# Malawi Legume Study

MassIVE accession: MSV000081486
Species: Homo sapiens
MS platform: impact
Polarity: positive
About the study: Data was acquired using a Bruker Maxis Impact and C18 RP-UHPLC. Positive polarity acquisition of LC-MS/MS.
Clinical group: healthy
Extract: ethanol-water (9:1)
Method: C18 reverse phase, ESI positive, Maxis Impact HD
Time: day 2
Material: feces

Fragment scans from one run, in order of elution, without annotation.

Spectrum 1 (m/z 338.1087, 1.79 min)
[
> 89.058 [427]
> 103.028 [268]
> 176.086 [293]
> 180.009 [256]
> 197.009 [268]
> 217.032 [268]
> 220.054 [427]
> 221.033 [329]
> 222.974 [281]
> 234.951 [305]
> 241.038 [256]
> 254.115 [415]
> 259.053 [403]
> 265.138 [342]
> 266.087 [293]
> 272.033 [329]
> 286.997 [488]
> 288.052 [403]
> 293.018 [293]
> 308.902 [220]
> 313.085 [256]
> 331.208 [281]
> 338.110 [1000]
]

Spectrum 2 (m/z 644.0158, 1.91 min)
[
> 84.046 [74]
> 121.028 [74]
> 138.055 [70]
> 164.003 [100]
> 168.068 [80]
> 194.874 [124]
> 205.051 [97]
> 228.900 [74]
> 251.126 [100]
> 264.002 [70]
> 288.938 [74]
> 329.113 [74]
> 329.920 [94]
> 339.117 [74]
> 365.136 [77]
> 375.055 [67]
> 377.153 [70]
> 378.845 [80]
> 410.869 [70]
> 418.932 [74]
> 418.981 [117]
> 436.920 [100]
> 439.270 [67]
> 465.475 [100]
> 535.375 [77]
> 563.381 [90]
> 636.502 [74]
> 644.008 [1000]
]

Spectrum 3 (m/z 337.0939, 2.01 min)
[
> 129.095 [1000]
> 156.994 [666]
> 159.011 [909]
> 167.026 [666]
> 173.008 [606]
> 185.964 [515]
> 189.060 [909]
> 197.118 [878]
> 201.868 [909]
> 239.985 [515]
> 249.994 [757]
> 277.071 [576]
> 286.020 [515]
> 290.064 [485]
> 292.961 [757]
> 317.127 [878]
> 319.192 [757]
> 323.991 [666]
> 331.962 [727]
]

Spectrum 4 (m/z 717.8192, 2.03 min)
[
> 126.029 [100]
> 138.055 [605]
> 144.062 [108]
> 168.063 [624]
> 186.072 [258]
> 201.126 [73]
> 204.085 [489]
> 227.099 [79]
> 233.134 [89]
> 261.124 [87]
> 298.177 [104]
> 345.181 [89]
> 366.138 [1000]
> 367.143 [231]
> 368.143 [73]
> 426.246 [77]
> 476.991 [79]
> 481.956 [81]
> 503.380 [73]
> 547.262 [69]
> 556.258 [119]
> 589.295 [191]
> 590.335 [73]
> 636.790 [83]
> 637.295 [106]
> 680.173 [71]
> 704.368 [283]
> 705.366 [106]
]

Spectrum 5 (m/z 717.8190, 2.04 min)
[
> 91.040 [67]
> 126.054 [168]
> 138.053 [575]
> 139.055 [61]
> 168.067 [382]
> 169.068 [92]
> 197.126 [61]
> 201.136 [60]
> 204.086 [636]
> 233.077 [58]
> 251.878 [50]
> 261.127 [66]
> 345.175 [61]
> 356.984 [52]
> 366.137 [1000]
> 367.127 [66]
> 430.751 [56]
> 461.218 [52]
> 525.348 [64]
> 554.246 [55]
> 555.767 [103]
> 589.298 [238]
> 590.307 [77]
> 591.970 [60]
> 642.263 [52]
> 660.260 [56]
> 704.356 [251]
> 705.348 [58]
]

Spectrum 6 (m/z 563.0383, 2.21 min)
[
> 124.971 [31]
> 212.997 [26]
> 213.983 [29]
> 260.092 [26]
> 271.027 [86]
> 273.028 [37]
> 291.090 [29]
> 292.901 [33]
> 293.013 [1000]
> 294.019 [204]
> 295.017 [71]
> 296.932 [36]
> 298.987 [30]
> 311.024 [110]
> 313.163 [30]
> 334.036 [49]
> 345.001 [64]
> 351.955 [35]
> 352.855 [35]
> 353.955 [32]
> 363.013 [41]
> 378.933 [27]
> 411.977 [27]
> 412.694 [38]
> 462.521 [33]
> 484.908 [33]
> 499.015 [41]
> 556.025 [34]
]

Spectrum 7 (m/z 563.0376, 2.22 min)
[
> 93.112 [36]
> 156.010 [74]
> 177.971 [25]
> 244.090 [26]
> 261.138 [34]
> 270.298 [32]
> 271.030 [101]
> 293.013 [1000]
> 294.015 [184]
> 295.007 [101]
> 311.023 [62]
> 312.982 [32]
> 344.999 [41]
> 363.006 [60]
> 365.001 [48]
> 381.668 [33]
> 383.983 [35]
> 416.336 [28]
> 421.479 [29]
> 448.978 [34]
> 457.402 [27]
> 460.220 [33]
> 482.993 [36]
> 507.083 [25]
> 520.085 [29]
> 529.953 [39]
> 530.937 [31]
> 555.710 [29]
]

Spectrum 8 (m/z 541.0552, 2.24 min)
[
> 97.050 [67]
> 116.024 [94]
> 138.059 [87]
> 156.011 [508]
> 157.014 [117]
> 235.929 [67]
> 267.129 [71]
> 271.033 [1000]
> 271.114 [74]
> 272.030 [94]
> 273.029 [253]
> 275.160 [64]
> 278.025 [53]
> 289.936 [55]
> 290.015 [57]
> 319.980 [60]
> 337.077 [74]
> 344.935 [60]
> 345.005 [69]
> 354.951 [74]
> 361.059 [60]
> 375.437 [57]
> 413.182 [60]
> 421.179 [62]
> 457.002 [60]
> 496.432 [60]
> 502.698 [76]
> 508.652 [57]
]

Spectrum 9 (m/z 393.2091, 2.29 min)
[
> 86.098 [73]
> 120.031 [49]
> 130.023 [56]
> 130.889 [45]
> 135.004 [54]
> 167.948 [56]
> 186.961 [67]
> 216.094 [120]
> 231.002 [52]
> 247.875 [47]
> 254.955 [99]
> 265.095 [54]
> 272.096 [64]
> 277.156 [58]
> 302.066 [45]
> 319.133 [45]
> 323.103 [60]
> 324.013 [49]
> 342.919 [71]
> 348.692 [82]
> 351.001 [88]
> 360.683 [62]
> 368.057 [45]
> 370.898 [82]
> 371.092 [45]
> 375.149 [56]
> 384.886 [56]
> 393.208 [1000]
]

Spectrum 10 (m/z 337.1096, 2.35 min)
[
> 84.960 [31]
> 127.901 [40]
> 149.012 [40]
> 178.050 [47]
> 185.010 [81]
> 185.903 [25]
> 189.064 [37]
> 190.095 [26]
> 216.068 [42]
> 222.055 [39]
> 264.894 [33]
> 274.996 [58]
> 290.882 [42]
> 294.964 [31]
> 301.988 [28]
> 304.895 [34]
> 316.893 [30]
> 317.387 [37]
> 319.090 [37]
> 322.069 [31]
> 324.988 [34]
> 327.037 [51]
> 328.074 [36]
> 331.219 [33]
> 332.212 [26]
> 337.105 [1000]
]

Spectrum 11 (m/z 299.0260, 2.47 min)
[
> 85.103 [56]
> 108.043 [56]
> 115.021 [132]
> 136.023 [56]
> 136.043 [59]
> 137.102 [64]
> 148.049 [70]
> 155.059 [62]
> 156.035 [84]
> 175.029 [59]
> 177.969 [62]
> 184.005 [854]
> 185.009 [137]
> 187.042 [81]
> 201.941 [78]
> 230.990 [62]
> 232.968 [56]
> 239.231 [70]
> 254.030 [73]
> 254.114 [62]
> 263.222 [179]
> 273.096 [59]
> 273.975 [84]
> 274.855 [59]
> 279.236 [78]
> 287.014 [98]
> 297.155 [56]
> 299.030 [1000]
]

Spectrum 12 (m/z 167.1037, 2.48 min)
[
> 84.958 [330]
> 92.991 [57]
> 102.970 [120]
> 120.980 [32]
> 125.984 [92]
> 126.992 [44]
> 138.180 [44]
> 138.993 [34]
> 143.054 [38]
> 143.996 [179]
> 144.940 [29]
> 144.996 [26]
> 151.011 [79]
> 161.009 [69]
> 161.030 [32]
> 162.008 [169]
> 167.103 [1000]
]

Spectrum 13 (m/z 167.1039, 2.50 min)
[
> 81.033 [67]
> 82.026 [58]
> 84.959 [1000]
> 102.970 [272]
> 120.972 [67]
> 124.066 [53]
> 125.985 [224]
> 126.028 [87]
> 126.067 [43]
> 138.987 [67]
> 143.996 [500]
> 145.065 [58]
> 149.011 [38]
> 150.055 [55]
> 151.010 [99]
> 154.034 [58]
> 155.040 [58]
> 162.003 [79]
> 167.106 [724]
]

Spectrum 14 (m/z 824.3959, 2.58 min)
[
> 126.044 [110]
> 138.054 [804]
> 168.065 [513]
> 181.095 [231]
> 186.076 [160]
> 204.086 [1000]
> 294.179 [154]
> 295.231 [116]
> 366.139 [653]
> 367.151 [119]
> 398.255 [98]
> 479.320 [101]
> 512.172 [172]
> 513.201 [181]
> 523.956 [95]
> 545.299 [255]
> 546.302 [166]
> 587.202 [98]
> 607.584 [92]
> 608.200 [104]
> 644.009 [92]
> 670.334 [172]
> 670.855 [101]
> 743.368 [160]
> 751.368 [193]
> 766.286 [98]
> 771.473 [101]
> 772.461 [131]
]

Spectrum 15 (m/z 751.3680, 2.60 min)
[
> 126.054 [125]
> 138.054 [535]
> 144.064 [59]
> 145.072 [50]
> 168.064 [353]
> 181.097 [93]
> 186.074 [178]
> 187.142 [39]
> 199.108 [123]
> 204.085 [509]
> 205.090 [43]
> 206.098 [38]
> 217.086 [49]
> 312.186 [58]
> 347.197 [42]
> 366.141 [1000]
> 367.141 [157]
> 368.141 [91]
> 448.233 [42]
> 521.357 [39]
> 545.293 [304]
> 546.301 [74]
> 569.229 [54]
> 589.301 [83]
> 670.328 [47]
> 670.842 [112]
> 731.288 [51]
> 751.369 [83]
]

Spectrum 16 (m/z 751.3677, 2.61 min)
[
> 126.054 [110]
> 138.055 [438]
> 139.056 [52]
> 144.064 [34]
> 168.066 [322]
> 181.097 [82]
> 186.075 [117]
> 187.144 [39]
> 199.110 [110]
> 199.180 [49]
> 204.086 [625]
> 205.089 [45]
> 216.100 [35]
> 294.182 [61]
> 312.191 [55]
> 366.139 [1000]
> 367.144 [199]
> 368.141 [31]
> 426.235 [61]
> 528.277 [39]
> 545.295 [303]
> 546.299 [73]
> 589.310 [76]
> 589.816 [46]
> 670.342 [67]
> 670.833 [70]
> 671.349 [41]
> 751.366 [53]
]

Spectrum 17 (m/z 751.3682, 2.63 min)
[
> 126.056 [115]
> 138.055 [573]
> 139.057 [26]
> 144.064 [56]
> 168.066 [326]
> 171.110 [27]
> 181.097 [97]
> 186.074 [170]
> 199.108 [88]
> 204.087 [466]
> 205.089 [41]
> 217.080 [33]
> 227.176 [54]
> 228.130 [32]
> 294.180 [68]
> 312.190 [37]
> 366.139 [1000]
> 367.141 [194]
> 426.234 [56]
> 427.223 [33]
> 545.290 [309]
> 546.293 [81]
> 589.311 [58]
> 589.816 [45]
> 590.322 [49]
> 670.344 [67]
> 670.846 [49]
> 751.370 [93]
]

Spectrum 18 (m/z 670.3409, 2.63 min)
[
> 126.054 [532]
> 127.057 [128]
> 138.054 [390]
> 144.067 [209]
> 168.066 [251]
> 171.114 [164]
> 181.096 [214]
> 186.077 [290]
> 199.108 [164]
> 204.085 [1000]
> 205.092 [343]
> 217.082 [97]
> 227.163 [100]
> 234.108 [156]
> 234.162 [128]
> 236.111 [92]
> 284.161 [95]
> 294.185 [134]
> 312.193 [170]
> 324.807 [100]
> 415.946 [97]
> 426.227 [173]
> 487.854 [95]
> 520.350 [103]
> 545.289 [359]
> 546.296 [134]
> 570.683 [131]
> 577.992 [100]
]

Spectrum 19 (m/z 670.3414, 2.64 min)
[
> 75.047 [48]
> 126.053 [180]
> 138.052 [147]
> 144.060 [83]
> 158.035 [35]
> 168.067 [46]
> 171.115 [53]
> 181.102 [37]
> 182.109 [33]
> 186.078 [91]
> 187.146 [48]
> 199.173 [36]
> 204.085 [1000]
> 205.087 [111]
> 215.144 [35]
> 227.171 [34]
> 228.131 [35]
> 366.144 [40]
> 425.271 [58]
> 427.240 [53]
> 521.358 [36]
> 538.884 [39]
> 545.289 [133]
> 546.301 [66]
> 553.309 [33]
> 569.205 [37]
> 573.878 [33]
> 622.021 [85]
]

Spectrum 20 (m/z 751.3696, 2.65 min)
[
> 126.055 [187]
> 127.040 [94]
> 138.055 [957]
> 139.059 [183]
> 144.069 [168]
> 168.066 [616]
> 169.068 [170]
> 171.107 [86]
> 181.098 [129]
> 186.076 [146]
> 188.076 [101]
> 199.109 [238]
> 199.182 [152]
> 204.086 [602]
> 205.080 [82]
> 216.093 [84]
> 294.177 [88]
> 312.197 [86]
> 366.140 [1000]
> 367.146 [246]
> 368.140 [127]
> 426.233 [125]
> 448.240 [115]
> 538.368 [111]
> 545.292 [698]
> 546.293 [103]
> 589.324 [99]
> 589.817 [156]
]

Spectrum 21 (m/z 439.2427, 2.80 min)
[
> 119.052 [248]
> 147.044 [1000]
> 149.053 [192]
> 187.061 [107]
> 204.100 [322]
> 205.098 [112]
> 253.031 [122]
> 257.129 [112]
> 258.898 [112]
> 264.940 [117]
> 275.177 [168]
> 292.153 [150]
> 292.203 [729]
> 293.204 [215]
> 296.687 [117]
> 299.151 [140]
> 307.907 [150]
> 335.056 [164]
> 355.031 [122]
> 367.155 [107]
> 379.860 [112]
> 385.192 [145]
> 389.008 [107]
> 398.977 [117]
> 401.492 [178]
> 435.096 [117]
> 437.202 [107]
> 439.241 [355]
]

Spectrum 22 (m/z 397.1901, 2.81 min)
[
> 126.042 [68]
> 131.972 [79]
> 140.068 [68]
> 144.085 [79]
> 158.095 [79]
> 188.116 [583]
> 198.053 [79]
> 215.027 [70]
> 249.110 [79]
> 286.180 [93]
> 298.124 [62]
> 300.061 [82]
> 303.184 [70]
> 326.118 [101]
> 327.008 [62]
> 338.207 [62]
> 350.962 [79]
> 351.244 [118]
> 361.079 [65]
> 361.360 [68]
> 364.382 [65]
> 367.009 [104]
> 373.719 [110]
> 376.814 [96]
> 378.318 [65]
> 395.201 [85]
> 395.361 [93]
> 397.186 [1000]
]

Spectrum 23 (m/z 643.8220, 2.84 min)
[
> 85.028 [235]
> 115.035 [220]
> 127.036 [273]
> 138.054 [743]
> 168.066 [364]
> 187.145 [227]
> 188.080 [280]
> 199.114 [265]
> 204.091 [1000]
> 304.935 [258]
> 314.200 [205]
> 330.203 [296]
> 331.164 [265]
> 335.135 [212]
> 338.861 [288]
> 366.136 [462]
> 367.150 [326]
> 408.160 [212]
> 467.039 [280]
> 475.697 [258]
> 486.114 [258]
> 507.482 [212]
> 511.317 [500]
> 517.984 [212]
> 558.385 [212]
> 569.734 [265]
> 572.999 [258]
> 637.264 [265]
]

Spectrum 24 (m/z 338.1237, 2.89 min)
[
> 127.148 [397]
> 153.082 [441]
> 173.948 [441]
> 177.114 [265]
> 189.041 [309]
> 190.029 [353]
> 223.107 [1000]
> 224.937 [235]
> 233.161 [323]
> 234.173 [368]
> 273.012 [279]
> 276.911 [338]
> 280.950 [309]
> 312.967 [250]
> 315.154 [368]
> 317.132 [279]
> 329.208 [368]
> 333.209 [279]
]

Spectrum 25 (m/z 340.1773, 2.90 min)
[
> 98.982 [71]
> 99.981 [56]
> 160.115 [53]
> 163.072 [100]
> 164.151 [77]
> 165.065 [71]
> 166.094 [103]
> 172.953 [62]
> 209.066 [56]
> 218.053 [56]
> 236.132 [50]
> 243.023 [77]
> 249.940 [106]
> 254.931 [59]
> 257.109 [71]
> 257.972 [62]
> 260.097 [53]
> 266.981 [94]
> 269.115 [74]
> 273.989 [106]
> 293.087 [65]
> 293.921 [97]
> 308.991 [50]
> 309.874 [56]
> 315.990 [94]
> 338.011 [53]
> 338.105 [307]
> 340.181 [1000]
]

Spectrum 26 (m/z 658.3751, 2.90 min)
[
> 89.060 [167]
> 167.886 [225]
> 168.006 [217]
> 171.109 [174]
> 223.979 [188]
> 310.828 [232]
> 339.226 [254]
> 366.144 [268]
> 371.969 [217]
> 389.107 [167]
> 417.861 [174]
> 467.143 [174]
> 468.887 [181]
> 491.352 [174]
> 494.794 [181]
> 498.326 [203]
> 516.117 [210]
> 524.783 [174]
> 537.186 [181]
> 552.033 [167]
> 555.969 [181]
> 569.155 [167]
> 584.925 [174]
> 592.289 [196]
> 604.965 [210]
> 621.302 [167]
> 639.977 [174]
> 658.368 [1000]
]

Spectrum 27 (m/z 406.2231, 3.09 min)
[
> 87.039 [62]
> 107.092 [43]
> 124.992 [49]
> 133.089 [47]
> 194.042 [43]
> 195.125 [60]
> 199.014 [70]
> 199.096 [53]
> 212.973 [60]
> 215.148 [38]
> 222.076 [53]
> 224.939 [53]
> 243.049 [51]
> 250.916 [60]
> 263.054 [40]
> 272.885 [49]
> 274.083 [40]
> 286.947 [43]
> 291.087 [47]
> 337.208 [43]
> 339.224 [141]
> 356.209 [53]
> 359.714 [64]
> 370.253 [49]
> 390.185 [70]
> 398.190 [66]
> 403.716 [107]
> 406.219 [1000]
]

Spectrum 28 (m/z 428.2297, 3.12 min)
[
> 89.060 [203]
> 118.003 [117]
> 136.922 [75]
> 146.096 [100]
> 147.045 [75]
> 177.113 [146]
> 201.127 [95]
> 210.129 [120]
> 210.899 [80]
> 215.097 [103]
> 223.132 [95]
> 232.134 [178]
> 232.932 [80]
> 238.055 [80]
> 258.945 [75]
> 308.015 [117]
> 329.925 [77]
> 337.859 [117]
> 372.110 [77]
> 376.376 [80]
> 417.750 [103]
> 422.023 [100]
> 425.229 [77]
> 425.714 [95]
> 425.745 [77]
> 426.001 [77]
> 426.693 [97]
> 428.233 [1000]
]

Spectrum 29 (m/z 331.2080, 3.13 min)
[
> 91.042 [69]
> 140.072 [87]
> 149.061 [226]
> 168.035 [75]
> 187.995 [90]
> 200.997 [72]
> 215.104 [90]
> 230.155 [66]
> 253.179 [54]
> 254.989 [63]
> 258.083 [78]
> 259.028 [63]
> 260.856 [72]
> 264.091 [84]
> 271.141 [63]
> 275.046 [57]
> 279.052 [60]
> 283.101 [66]
> 284.939 [69]
> 293.070 [99]
> 303.928 [66]
> 306.937 [81]
> 310.923 [69]
> 314.266 [96]
> 329.192 [241]
> 331.210 [1000]
]

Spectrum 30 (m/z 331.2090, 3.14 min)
[
> 99.987 [44]
> 135.990 [44]
> 141.010 [56]
> 149.057 [54]
> 155.056 [54]
> 165.011 [60]
> 168.097 [41]
> 179.103 [46]
> 210.033 [34]
> 215.880 [41]
> 220.013 [41]
> 244.984 [49]
> 245.052 [32]
> 251.168 [37]
> 268.052 [43]
> 269.102 [37]
> 270.981 [41]
> 287.000 [36]
> 289.092 [43]
> 291.051 [43]
> 291.865 [32]
> 292.094 [49]
> 306.985 [32]
> 308.874 [41]
> 309.044 [46]
> 328.937 [53]
> 329.171 [138]
> 331.207 [1000]
]

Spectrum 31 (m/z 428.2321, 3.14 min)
[
> 133.086 [103]
> 159.104 [69]
> 168.951 [69]
> 188.073 [78]
> 192.887 [65]
> 210.116 [90]
> 246.293 [103]
> 252.086 [75]
> 272.069 [72]
> 276.910 [75]
> 286.025 [97]
> 291.074 [78]
> 298.027 [109]
> 299.007 [81]
> 310.132 [103]
> 316.970 [69]
> 318.128 [81]
> 326.193 [72]
> 357.931 [72]
> 358.241 [87]
> 382.210 [75]
> 393.002 [72]
> 397.702 [106]
> 401.227 [65]
> 417.239 [78]
> 423.201 [97]
> 425.215 [137]
> 428.230 [1000]
]

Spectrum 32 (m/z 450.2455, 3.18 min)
[
> 102.067 [37]
> 133.092 [34]
> 165.192 [37]
> 166.040 [36]
> 177.111 [60]
> 188.106 [36]
> 207.927 [49]
> 214.917 [42]
> 224.967 [42]
> 227.119 [40]
> 232.019 [36]
> 264.965 [40]
> 277.156 [46]
> 293.011 [36]
> 302.978 [43]
> 314.022 [61]
> 316.998 [36]
> 322.103 [49]
> 368.935 [39]
> 374.982 [49]
> 416.678 [43]
> 417.246 [55]
> 417.470 [58]
> 439.259 [91]
> 446.987 [43]
> 447.232 [55]
> 447.738 [124]
> 450.247 [1000]
]

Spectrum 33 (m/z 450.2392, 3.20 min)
[
> 89.059 [220]
> 133.084 [76]
> 140.065 [73]
> 159.075 [86]
> 166.088 [257]
> 169.061 [76]
> 173.135 [95]
> 177.111 [113]
> 234.166 [92]
> 256.068 [89]
> 286.069 [80]
> 307.095 [95]
> 329.023 [83]
> 329.176 [98]
> 329.932 [95]
> 332.668 [95]
> 350.187 [101]
> 358.964 [156]
> 362.014 [98]
> 364.207 [76]
> 379.925 [110]
> 384.001 [83]
> 391.796 [101]
> 405.129 [76]
> 407.978 [107]
> 418.216 [86]
> 447.735 [89]
> 450.242 [1000]
]

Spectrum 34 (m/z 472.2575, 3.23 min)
[
> 126.128 [32]
> 143.037 [48]
> 145.014 [33]
> 147.085 [53]
> 166.090 [120]
> 170.061 [45]
> 181.059 [36]
> 188.108 [81]
> 203.922 [44]
> 254.139 [31]
> 258.072 [33]
> 272.945 [32]
> 273.982 [36]
> 276.153 [31]
> 279.942 [30]
> 329.127 [34]
> 368.955 [39]
> 386.979 [31]
> 389.972 [34]
> 429.221 [39]
> 457.162 [30]
> 461.254 [52]
> 461.756 [31]
> 468.548 [33]
> 469.242 [55]
> 469.696 [44]
> 469.750 [81]
> 472.257 [1000]
]

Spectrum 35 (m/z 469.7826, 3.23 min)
[
> 89.061 [360]
> 99.990 [360]
> 133.083 [333]
> 134.046 [387]
> 134.092 [440]
> 144.078 [373]
> 158.998 [400]
> 177.115 [333]
> 188.107 [1000]
> 204.000 [373]
> 210.127 [626]
> 230.962 [333]
> 240.117 [427]
> 240.902 [440]
> 246.852 [427]
> 254.141 [533]
> 257.054 [347]
> 292.904 [360]
> 342.071 [440]
> 348.047 [360]
> 370.450 [400]
> 393.309 [320]
> 399.163 [347]
> 422.039 [400]
> 451.183 [387]
> 459.280 [320]
> 461.760 [387]
> 467.222 [373]
]

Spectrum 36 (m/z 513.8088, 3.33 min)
[
> 89.061 [539]
> 132.075 [346]
> 133.089 [1000]
> 155.088 [372]
> 166.090 [731]
> 174.972 [308]
> 177.112 [667]
> 178.122 [436]
> 223.056 [321]
> 232.126 [308]
> 254.139 [372]
> 277.838 [321]
> 303.183 [282]
> 331.013 [449]
> 341.105 [449]
> 363.109 [359]
> 372.306 [410]
> 374.919 [295]
> 385.393 [436]
> 416.011 [449]
> 417.986 [308]
> 433.339 [564]
> 435.174 [295]
> 459.674 [474]
> 483.283 [308]
> 498.323 [321]
> 500.462 [346]
> 505.293 [474]
]

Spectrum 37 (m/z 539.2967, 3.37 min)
[
> 133.077 [140]
> 143.080 [172]
> 144.074 [367]
> 147.116 [113]
> 188.105 [131]
> 189.936 [109]
> 232.979 [122]
> 250.958 [226]
> 254.148 [104]
> 265.143 [109]
> 274.890 [109]
> 281.192 [100]
> 325.089 [100]
> 338.876 [100]
> 385.111 [145]
> 390.193 [127]
> 435.136 [100]
> 461.973 [145]
> 464.487 [122]
> 467.487 [109]
> 473.877 [109]
> 474.077 [131]
> 497.954 [154]
> 500.215 [113]
> 536.587 [136]
> 537.323 [158]
> 537.590 [109]
> 539.299 [1000]
]

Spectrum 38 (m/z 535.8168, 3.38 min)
[
> 89.058 [424]
> 119.087 [458]
> 133.084 [881]
> 144.079 [593]
> 177.120 [695]
> 191.009 [509]
> 199.938 [542]
> 210.116 [407]
> 222.957 [407]
> 239.089 [475]
> 246.987 [390]
> 297.876 [390]
> 312.290 [441]
> 315.061 [491]
> 327.853 [542]
> 335.050 [424]
> 367.227 [1000]
> 391.410 [390]
> 397.483 [390]
> 402.917 [525]
> 412.942 [525]
> 437.040 [475]
> 441.920 [509]
> 451.042 [424]
> 459.283 [763]
> 479.797 [390]
> 527.283 [475]
> 527.308 [661]
]

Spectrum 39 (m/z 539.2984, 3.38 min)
[
> 87.044 [434]
> 88.046 [491]
> 122.106 [547]
> 133.085 [925]
> 149.095 [1000]
> 160.038 [434]
> 175.087 [547]
> 177.111 [528]
> 187.029 [774]
> 199.131 [717]
> 221.134 [585]
> 230.093 [547]
> 232.128 [528]
> 234.943 [453]
> 283.177 [547]
> 304.114 [491]
> 306.189 [453]
> 337.093 [585]
> 355.146 [491]
> 376.242 [472]
> 410.929 [547]
> 440.050 [566]
> 453.519 [491]
> 455.006 [604]
> 457.661 [472]
> 466.268 [510]
> 503.282 [510]
> 506.056 [491]
]

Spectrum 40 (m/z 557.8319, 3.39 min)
[
> 86.097 [579]
> 89.057 [632]
> 118.095 [737]
> 166.090 [614]
> 177.106 [526]
> 210.122 [544]
> 221.143 [526]
> 238.153 [526]
> 239.980 [562]
> 254.156 [825]
> 272.069 [509]
> 324.069 [526]
> 337.097 [509]
> 349.362 [509]
> 370.189 [579]
> 371.079 [614]
> 406.944 [579]
> 411.808 [526]
> 419.229 [596]
> 445.968 [596]
> 448.877 [509]
> 485.123 [526]
> 488.026 [684]
> 515.044 [684]
> 522.301 [790]
> 524.642 [772]
> 549.319 [1000]
> 550.324 [755]
]

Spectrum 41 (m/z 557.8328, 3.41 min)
[
> 84.042 [319]
> 89.062 [734]
> 111.040 [309]
> 133.084 [575]
> 140.062 [330]
> 142.937 [287]
> 144.075 [606]
> 177.110 [436]
> 222.136 [500]
> 232.132 [500]
> 232.923 [298]
> 254.142 [330]
> 282.027 [298]
> 287.179 [309]
> 295.694 [287]
> 342.124 [351]
> 348.713 [319]
> 364.215 [351]
> 381.224 [298]
> 386.710 [298]
> 399.973 [287]
> 471.857 [394]
> 520.311 [309]
> 530.943 [287]
> 538.037 [298]
> 543.264 [447]
> 549.309 [1000]
> 555.253 [319]
]

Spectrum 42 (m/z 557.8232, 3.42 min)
[
> 87.038 [450]
> 89.059 [1000]
> 90.064 [500]
> 131.062 [600]
> 133.087 [450]
> 155.098 [850]
> 177.116 [983]
> 188.110 [617]
> 192.080 [467]
> 210.095 [467]
> 221.135 [850]
> 233.017 [417]
> 237.050 [600]
> 275.053 [433]
> 321.935 [367]
> 326.164 [600]
> 353.210 [633]
> 370.741 [433]
> 371.163 [467]
> 401.014 [500]
> 412.920 [433]
> 434.080 [417]
> 448.938 [400]
> 492.791 [400]
> 519.693 [500]
> 536.142 [633]
> 537.013 [400]
> 555.345 [483]
]

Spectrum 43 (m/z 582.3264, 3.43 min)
[
> 89.059 [100]
> 133.088 [61]
> 166.092 [48]
> 188.100 [33]
> 232.124 [33]
> 254.149 [52]
> 327.197 [25]
> 338.000 [24]
> 374.976 [24]
> 380.191 [30]
> 407.054 [24]
> 420.924 [24]
> 444.452 [27]
> 473.499 [36]
> 501.007 [25]
> 503.002 [24]
> 523.368 [24]
> 533.342 [30]
> 550.328 [39]
> 571.333 [78]
> 571.838 [59]
> 572.324 [35]
> 572.365 [24]
> 575.267 [25]
> 579.320 [122]
> 579.848 [117]
> 580.353 [54]
> 582.327 [1000]
]

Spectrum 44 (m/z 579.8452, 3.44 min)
[
> 127.033 [212]
> 133.084 [347]
> 177.110 [347]
> 188.108 [203]
> 221.010 [229]
> 236.091 [280]
> 242.966 [212]
> 256.053 [237]
> 265.167 [280]
> 278.146 [263]
> 331.168 [212]
> 331.227 [212]
> 378.866 [229]
> 384.899 [237]
> 394.880 [229]
> 396.341 [263]
> 412.900 [373]
> 425.688 [254]
> 428.764 [271]
> 480.460 [246]
> 481.187 [229]
> 498.336 [229]
> 504.949 [229]
> 532.017 [220]
> 561.652 [271]
> 571.248 [297]
> 571.829 [652]
> 579.842 [1000]
]

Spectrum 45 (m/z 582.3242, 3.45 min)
[
> 89.059 [89]
> 133.087 [93]
> 155.099 [60]
> 161.114 [39]
> 166.092 [40]
> 177.089 [60]
> 188.106 [40]
> 202.933 [46]
> 240.119 [37]
> 243.119 [37]
> 286.152 [40]
> 288.936 [42]
> 318.946 [39]
> 337.949 [50]
> 359.277 [44]
> 407.865 [46]
> 412.026 [40]
> 427.657 [42]
> 486.307 [64]
> 518.621 [53]
> 546.790 [44]
> 549.334 [60]
> 571.846 [83]
> 572.318 [43]
> 579.314 [47]
> 579.827 [96]
> 580.344 [69]
> 582.322 [1000]
]

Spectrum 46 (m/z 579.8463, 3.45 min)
[
> 89.057 [420]
> 90.064 [219]
> 133.086 [1000]
> 166.091 [269]
> 167.008 [294]
> 177.124 [328]
> 189.042 [202]
> 233.129 [202]
> 250.084 [219]
> 276.156 [244]
> 283.152 [210]
> 319.101 [252]
> 325.129 [269]
> 326.080 [210]
> 353.227 [227]
> 364.100 [319]
> 366.961 [219]
> 397.054 [210]
> 431.190 [336]
> 442.028 [210]
> 446.990 [210]
> 515.033 [244]
> 542.606 [260]
> 547.082 [302]
> 560.191 [235]
> 571.338 [319]
> 575.215 [252]
> 579.855 [445]
]

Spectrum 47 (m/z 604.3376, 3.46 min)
[
> 133.085 [37]
> 144.080 [47]
> 189.043 [61]
> 227.162 [40]
> 271.156 [36]
> 287.171 [32]
> 308.830 [36]
> 323.104 [32]
> 349.333 [45]
> 364.990 [50]
> 397.874 [36]
> 401.005 [40]
> 449.499 [37]
> 510.811 [37]
> 513.769 [33]
> 518.394 [41]
> 549.302 [32]
> 549.581 [42]
> 558.001 [61]
> 558.931 [34]
> 559.342 [44]
> 562.572 [34]
> 588.296 [34]
> 593.343 [132]
> 601.330 [59]
> 601.866 [113]
> 602.366 [120]
> 604.341 [1000]
]

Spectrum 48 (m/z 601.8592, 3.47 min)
[
> 89.060 [704]
> 119.997 [278]
> 133.084 [713]
> 165.012 [250]
> 177.114 [546]
> 225.009 [333]
> 298.165 [787]
> 329.096 [250]
> 340.992 [278]
> 361.986 [324]
> 375.174 [269]
> 401.222 [250]
> 407.060 [259]
> 412.067 [389]
> 419.182 [333]
> 474.972 [324]
> 482.449 [250]
> 484.940 [306]
> 490.187 [250]
> 515.401 [306]
> 525.282 [259]
> 539.000 [278]
> 591.894 [278]
> 593.348 [722]
> 593.854 [611]
> 598.315 [259]
> 598.672 [269]
> 601.856 [1000]
]

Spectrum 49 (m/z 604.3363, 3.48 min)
[
> 122.064 [58]
> 133.090 [82]
> 166.087 [91]
> 177.117 [84]
> 182.976 [51]
> 218.042 [126]
> 232.121 [74]
> 252.091 [49]
> 257.124 [47]
> 271.148 [54]
> 277.098 [54]
> 282.076 [56]
> 294.045 [56]
> 310.731 [70]
> 325.092 [49]
> 341.269 [53]
> 349.159 [54]
> 372.895 [51]
> 443.005 [68]
> 449.008 [56]
> 458.063 [49]
> 463.205 [58]
> 532.535 [47]
> 593.853 [116]
> 601.328 [51]
> 601.867 [180]
> 602.829 [47]
> 604.338 [1000]
]

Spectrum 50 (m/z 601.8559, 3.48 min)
[
> 80.056 [589]
> 122.060 [379]
> 143.078 [274]
> 144.081 [305]
> 149.061 [316]
> 177.111 [295]
> 191.901 [284]
> 199.095 [316]
> 210.120 [537]
> 240.118 [389]
> 254.149 [368]
> 262.130 [295]
> 265.154 [295]
> 274.967 [274]
> 319.937 [379]
> 339.992 [411]
> 341.930 [263]
> 394.172 [358]
> 435.243 [484]
> 448.126 [316]
> 449.517 [389]
> 458.877 [421]
> 459.988 [284]
> 484.480 [305]
> 546.717 [358]
> 571.850 [274]
> 593.348 [411]
> 601.858 [1000]
]

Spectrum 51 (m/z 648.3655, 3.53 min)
[
> 127.038 [50]
> 144.078 [46]
> 159.118 [48]
> 177.104 [58]
> 177.996 [45]
> 178.127 [87]
> 188.105 [55]
> 223.123 [43]
> 248.965 [57]
> 261.066 [46]
> 350.041 [46]
> 361.050 [57]
> 369.969 [45]
> 390.774 [45]
> 430.505 [46]
> 439.905 [45]
> 472.148 [57]
> 518.014 [58]
> 552.559 [48]
> 559.357 [58]
> 563.795 [60]
> 565.137 [62]
> 637.883 [46]
> 639.333 [45]
> 640.321 [46]
> 645.883 [223]
> 646.382 [175]
> 648.364 [1000]
]
